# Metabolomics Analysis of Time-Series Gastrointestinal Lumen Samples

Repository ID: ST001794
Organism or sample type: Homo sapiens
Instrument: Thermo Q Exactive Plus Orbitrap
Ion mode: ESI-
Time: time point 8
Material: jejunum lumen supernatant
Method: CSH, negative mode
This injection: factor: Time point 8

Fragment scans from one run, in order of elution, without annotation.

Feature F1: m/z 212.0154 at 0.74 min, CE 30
m/z (Th);Rel. Int.
92.049;35
136.042;23
141.000;33
146.096;49
148.111;100
156.011;25
212.012;6

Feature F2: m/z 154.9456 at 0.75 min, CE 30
m/z (Th);Rel. Int.
76.998;1
154.946;100

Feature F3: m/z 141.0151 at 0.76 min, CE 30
m/z (Th);Rel. Int.
141.019;100

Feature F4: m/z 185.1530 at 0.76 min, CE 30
m/z (Th);Rel. Int.
185.044;3
185.095;3
185.114;3
185.153;100

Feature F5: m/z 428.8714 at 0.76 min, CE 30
m/z (Th);Rel. Int.
120.141;20
203.126;42
280.331;26
295.225;100

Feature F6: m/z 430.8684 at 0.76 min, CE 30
m/z (Th);Rel. Int.
71.015;69
81.021;75
92.023;90
190.947;73
304.223;85
412.829;100

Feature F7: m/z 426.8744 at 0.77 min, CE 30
m/z (Th);Rel. Int.
74.875;64
195.216;53
199.234;100
199.252;79
263.002;50

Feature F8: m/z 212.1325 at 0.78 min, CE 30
m/z (Th);Rel. Int.
92.049;34
134.026;6
136.042;24
141.000;32
146.096;47
148.111;100
156.011;20

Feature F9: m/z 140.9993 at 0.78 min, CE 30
m/z (Th);Rel. Int.
120.699;100

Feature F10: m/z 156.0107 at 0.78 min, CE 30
m/z (Th);Rel. Int.
79.979;2
92.049;43
156.011;100

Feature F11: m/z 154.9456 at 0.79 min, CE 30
m/z (Th);Rel. Int.
72.991;1
154.946;100

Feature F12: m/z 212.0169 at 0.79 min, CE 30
m/z (Th);Rel. Int.
92.049;36
134.026;7
136.042;24
141.000;39
146.096;47
148.111;100
156.011;22

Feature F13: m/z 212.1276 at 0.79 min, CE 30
m/z (Th);Rel. Int.
92.049;33
134.026;5
136.042;24
141.000;33
146.096;50
148.111;100
156.011;22

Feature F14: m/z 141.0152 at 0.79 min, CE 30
m/z (Th);Rel. Int.
71.023;95
71.274;87
79.324;100
94.878;97
124.470;100

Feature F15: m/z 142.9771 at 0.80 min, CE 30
m/z (Th);Rel. Int.
92.935;21
142.977;100

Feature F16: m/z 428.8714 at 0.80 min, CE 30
m/z (Th);Rel. Int.
86.250;24
199.399;100

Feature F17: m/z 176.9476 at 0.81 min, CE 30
m/z (Th);Rel. Int.
94.979;11
156.941;100
158.937;10
176.947;18

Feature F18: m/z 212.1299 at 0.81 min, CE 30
m/z (Th);Rel. Int.
92.049;31
134.026;4
136.042;21
141.000;33
146.096;45
148.111;100
156.011;20

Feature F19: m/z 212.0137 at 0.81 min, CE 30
m/z (Th);Rel. Int.
92.049;31
136.042;22
141.000;29
146.096;49
148.111;100
156.011;23

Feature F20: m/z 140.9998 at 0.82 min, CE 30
m/z (Th);Rel. Int.
85.942;92
86.055;100
122.015;93

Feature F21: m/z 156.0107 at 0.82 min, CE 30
m/z (Th);Rel. Int.
78.971;1
79.979;2
92.049;39
99.053;1
156.011;100

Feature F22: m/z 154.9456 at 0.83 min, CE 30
m/z (Th);Rel. Int.
72.991;1
154.946;100

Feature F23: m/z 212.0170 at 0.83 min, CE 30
m/z (Th);Rel. Int.
92.049;34
134.027;6
136.042;25
141.000;35
146.096;49
148.111;100
156.011;25

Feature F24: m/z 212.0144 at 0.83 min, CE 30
m/z (Th);Rel. Int.
92.049;32
134.026;5
136.042;25
141.000;33
146.096;50
148.111;100
156.011;21

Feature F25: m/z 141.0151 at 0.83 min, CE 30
m/z (Th);Rel. Int.
114.785;80
141.019;100

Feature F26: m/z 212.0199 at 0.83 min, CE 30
m/z (Th);Rel. Int.
92.049;29
134.027;5
136.042;25
141.000;35
146.096;47
148.111;100
156.011;21

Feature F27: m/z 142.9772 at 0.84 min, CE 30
m/z (Th);Rel. Int.
91.707;18
142.978;100

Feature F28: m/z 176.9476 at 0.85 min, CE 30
m/z (Th);Rel. Int.
94.979;11
156.909;1
156.941;100
158.937;12
176.947;18

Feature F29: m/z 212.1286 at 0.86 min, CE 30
m/z (Th);Rel. Int.
92.049;34
134.026;6
136.042;23
141.000;36
146.096;47
148.111;100
156.011;20

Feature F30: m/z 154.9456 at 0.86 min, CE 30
m/z (Th);Rel. Int.
72.991;1
154.946;100

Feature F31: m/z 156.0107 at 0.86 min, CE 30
m/z (Th);Rel. Int.
74.032;1
78.971;1
79.979;1
92.049;48
156.011;100

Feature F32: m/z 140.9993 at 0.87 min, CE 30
m/z (Th);Rel. Int.
109.071;100

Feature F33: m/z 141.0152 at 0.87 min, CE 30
m/z (Th);Rel. Int.
77.911;95
108.789;100

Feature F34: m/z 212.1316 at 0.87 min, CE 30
m/z (Th);Rel. Int.
92.049;32
134.026;6
136.042;24
141.000;36
146.096;53
148.111;100
156.011;23

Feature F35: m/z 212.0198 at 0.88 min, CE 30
m/z (Th);Rel. Int.
92.049;29
134.027;6
136.042;22
141.000;35
146.096;49
148.111;100
156.011;23

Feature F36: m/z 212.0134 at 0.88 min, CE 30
m/z (Th);Rel. Int.
92.049;32
134.026;5
136.042;24
141.000;30
146.096;51
148.111;100
156.011;23

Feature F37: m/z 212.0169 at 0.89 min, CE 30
m/z (Th);Rel. Int.
92.049;35
134.026;7
136.042;26
141.000;37
146.096;54
148.111;100
156.011;24

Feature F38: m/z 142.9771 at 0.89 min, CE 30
m/z (Th);Rel. Int.
85.955;22
101.047;19
142.976;100

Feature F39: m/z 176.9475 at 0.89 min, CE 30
m/z (Th);Rel. Int.
76.969;1
94.979;9
156.941;100
158.937;8
174.953;1
176.948;19

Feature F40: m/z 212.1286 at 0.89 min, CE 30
m/z (Th);Rel. Int.
92.049;32
134.026;6
136.042;22
141.000;36
146.096;46
148.111;100
156.011;21

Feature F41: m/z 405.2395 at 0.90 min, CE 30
m/z (Th);Rel. Int.
73.612;85
89.248;78
132.980;100
133.590;90
203.127;98

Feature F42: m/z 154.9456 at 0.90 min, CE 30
m/z (Th);Rel. Int.
72.991;1
154.946;100

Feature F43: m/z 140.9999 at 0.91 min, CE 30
m/z (Th);Rel. Int.
70.316;77
77.124;100
83.775;75
103.195;66
108.395;90

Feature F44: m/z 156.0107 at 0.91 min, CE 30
m/z (Th);Rel. Int.
78.972;2
79.979;2
92.049;43
103.023;1
156.011;100

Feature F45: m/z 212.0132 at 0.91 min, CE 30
m/z (Th);Rel. Int.
92.049;29
136.042;24
141.000;32
146.096;46
148.111;100
156.011;20

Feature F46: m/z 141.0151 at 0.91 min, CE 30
m/z (Th);Rel. Int.
107.883;57
115.715;57
123.524;56
141.018;100

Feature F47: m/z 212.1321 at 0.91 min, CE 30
m/z (Th);Rel. Int.
92.049;35
134.026;7
136.042;25
141.000;34
146.096;47
148.111;100
156.011;21

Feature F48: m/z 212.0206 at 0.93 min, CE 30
m/z (Th);Rel. Int.
92.049;30
134.026;5
136.042;23
141.000;34
146.096;49
148.111;100
156.011;22
212.024;7

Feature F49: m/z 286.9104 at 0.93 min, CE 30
m/z (Th);Rel. Int.
86.118;2
145.814;2
147.049;2
214.913;3
232.923;100

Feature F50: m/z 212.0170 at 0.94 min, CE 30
m/z (Th);Rel. Int.
92.049;32
134.027;6
136.042;24
141.000;37
146.096;51
148.111;100
156.010;23

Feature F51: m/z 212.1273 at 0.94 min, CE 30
m/z (Th);Rel. Int.
92.049;35
136.042;25
141.000;35
146.096;48
148.111;100
156.011;23

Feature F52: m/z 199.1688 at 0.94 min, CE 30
m/z (Th);Rel. Int.
86.920;1
199.169;100

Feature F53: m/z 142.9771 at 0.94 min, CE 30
m/z (Th);Rel. Int.
94.958;44
142.978;100

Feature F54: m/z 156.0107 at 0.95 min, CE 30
m/z (Th);Rel. Int.
78.972;4
79.979;2
92.049;47
120.104;1
156.011;100

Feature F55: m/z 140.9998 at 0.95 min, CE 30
m/z (Th);Rel. Int.
71.191;100
89.672;100

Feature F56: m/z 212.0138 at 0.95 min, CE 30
m/z (Th);Rel. Int.
92.049;33
134.026;6
136.042;23
141.000;33
146.096;52
148.111;100
156.011;25

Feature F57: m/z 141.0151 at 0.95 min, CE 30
m/z (Th);Rel. Int.
87.572;94
109.012;100
120.070;97

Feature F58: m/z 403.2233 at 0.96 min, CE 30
m/z (Th);Rel. Int.
70.123;22
90.600;21
199.184;100
267.783;22
378.732;25

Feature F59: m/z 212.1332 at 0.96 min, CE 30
m/z (Th);Rel. Int.
92.049;38
134.026;5
136.042;24
141.000;38
146.096;52
148.111;100
156.011;22
196.765;9

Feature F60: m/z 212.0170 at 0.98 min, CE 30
m/z (Th);Rel. Int.
92.049;37
134.026;7
136.042;21
141.000;38
146.096;48
148.111;100
156.011;25

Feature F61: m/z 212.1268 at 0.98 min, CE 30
m/z (Th);Rel. Int.
92.049;33
136.042;24
141.000;36
146.096;47
148.111;100
156.011;23

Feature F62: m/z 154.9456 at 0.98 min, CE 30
m/z (Th);Rel. Int.
72.991;1
123.005;1
154.946;100

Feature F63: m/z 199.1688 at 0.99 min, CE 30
m/z (Th);Rel. Int.
194.856;1
199.169;100
